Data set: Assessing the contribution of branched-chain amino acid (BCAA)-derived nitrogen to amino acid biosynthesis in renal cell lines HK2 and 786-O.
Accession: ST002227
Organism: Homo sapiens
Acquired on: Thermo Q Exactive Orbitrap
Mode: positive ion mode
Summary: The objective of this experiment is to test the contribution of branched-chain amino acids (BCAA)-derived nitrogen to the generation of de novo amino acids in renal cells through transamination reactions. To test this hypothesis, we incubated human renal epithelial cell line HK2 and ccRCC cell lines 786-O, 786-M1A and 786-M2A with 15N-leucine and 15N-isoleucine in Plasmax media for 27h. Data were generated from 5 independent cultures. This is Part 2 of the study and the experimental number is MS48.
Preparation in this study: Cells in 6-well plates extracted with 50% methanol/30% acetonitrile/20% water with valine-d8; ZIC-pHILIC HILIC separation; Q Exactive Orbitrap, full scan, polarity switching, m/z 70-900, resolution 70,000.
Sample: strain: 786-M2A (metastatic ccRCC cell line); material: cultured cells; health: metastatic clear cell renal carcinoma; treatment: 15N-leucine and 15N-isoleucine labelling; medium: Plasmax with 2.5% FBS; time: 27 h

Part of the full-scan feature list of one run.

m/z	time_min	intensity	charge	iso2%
330.211	1.75	3.4e5	-	-
180.101	1.75	3.3e5	-	-
174.112	1.75	3.2e5	-	-
247.166	1.75	3.2e5	-	-
228.122	1.75	2.5e5	-	-
188.128	1.75	2.3e5	-	-
207.058	1.75	2.3e5	-	-
198.112	1.75	2.1e5	-	-
109.058	1.77	9.0e5	-	-
151.096	1.77	6.6e5	-	-
167.086	1.77	6.2e5	-	-
267.144	1.77	6.1e5	-	-
229.060	1.77	5.0e5	-	-
231.083	1.77	4.6e5	-	-
172.096	1.77	3.7e5	-	-
122.090	1.77	2.9e5	-	-
225.133	1.77	2.7e5	-	-
196.097	1.77	2.4e5	-	-
304.211	1.77	2.2e5	-	-
257.099	1.77	1.9e5	-	-
242.117	1.77	1.9e5	-	-
215.138	1.77	1.8e5	-	-
252.143	1.77	1.8e5	-	-
200.128	1.77	1.3e5	-	-
210.079	1.79	8.6e5	-	-
194.117	1.79	6.8e5	-	-
414.269	1.79	6.7e5	-	-
195.087	1.79	5.6e5	-	-
176.037	1.79	4.8e5	-	-
168.123	1.79	2.4e5	-	-
128.070	1.79	2.3e5	-	-
269.052	1.79	2.2e5	-	-
116.070	1.79	2.2e5	-	-
89.059	1.79	2.1e5	-	-
142.086	1.79	2.0e5	-	-
246.133	1.79	1.6e5	-	-
186.112	1.79	1.5e5	-	-
325.121	1.79	1.2e5	-	-
139.018	1.81	1.1e6	-	-
271.074	1.81	4.6e5	-	-
355.062	1.81	4.1e5	-	-
212.083	1.81	2.2e5	-	-
232.061	1.81	2.0e5	-	-
147.168	1.81	1.9e5	-	-
261.159	1.81	1.8e5	-	-
146.027	1.83	8.8e5	-	-
435.213	1.83	6.9e5	-	-
367.335	1.83	3.7e5	-	-
180.044	1.83	3.7e5	-	-
158.081	1.83	3.1e5	-	-
445.164	1.83	2.5e5	-	-
386.377	1.83	2.3e5	-	-
221.115	1.83	2.0e5	-	-
218.045	1.83	1.5e5	-	-
538.162	1.83	1.3e5	-	-
188.091	1.83	1.1e5	-	-
436.341	1.83	9.4e4	-	-
181.122	1.83	9.3e4	-	-
86.060	1.86	7.4e5	-	-
184.096	1.86	4.9e5	-	-
324.091	1.86	4.6e5	-	-
244.154	1.86	4.2e5	-	-
193.094	1.86	4.2e5	-	-
453.186	1.86	4.0e5	-	-
258.073	1.86	3.9e5	-	-
125.071	1.86	3.3e5	-	-
305.124	1.86	2.9e5	-	-
160.096	1.86	2.3e5	-	-
139.050	1.86	2.3e5	-	-
127.086	1.86	1.9e5	-	-
244.117	1.86	1.7e5	-	-
90.055	1.86	1.3e5	-	-
91.054	1.86	1.2e5	-	-
137.984	1.86	9.1e4	-	-
315.158	1.88	2.7e5	-	-
198.087	1.88	2.7e5	-	-
203.223	1.88	1.8e5	-	-
90.091	1.88	1.8e5	-	-
274.164	1.88	1.8e5	-	-
121.039	1.88	1.7e5	-	-
443.321	1.88	1.5e5	-	-
215.125	1.88	1.2e5	-	-
147.080	1.88	1.2e5	-	-
189.073	1.88	1.2e5	-	-
226.107	1.88	1.1e5	-	-
139.018	1.90	1.2e6	-	-
97.991	1.90	5.0e5	-	-
213.094	1.90	2.5e5	-	-
309.203	1.90	2.1e5	-	-
112.050	1.90	1.3e5	-	-
112.112	1.90	1.3e5	-	-
112.120	1.90	9.7e4	-	-
127.111	1.90	9.3e4	-	-
98.984	1.92	6.2e5	-	-
196.080	1.92	3.1e5	-	-
212.084	1.92	2.9e5	-	-
245.095	1.92	2.7e5	-	-
125.107	1.92	2.3e5	-	-
429.238	1.92	2.1e5	-	-
276.180	1.92	2.0e5	-	-
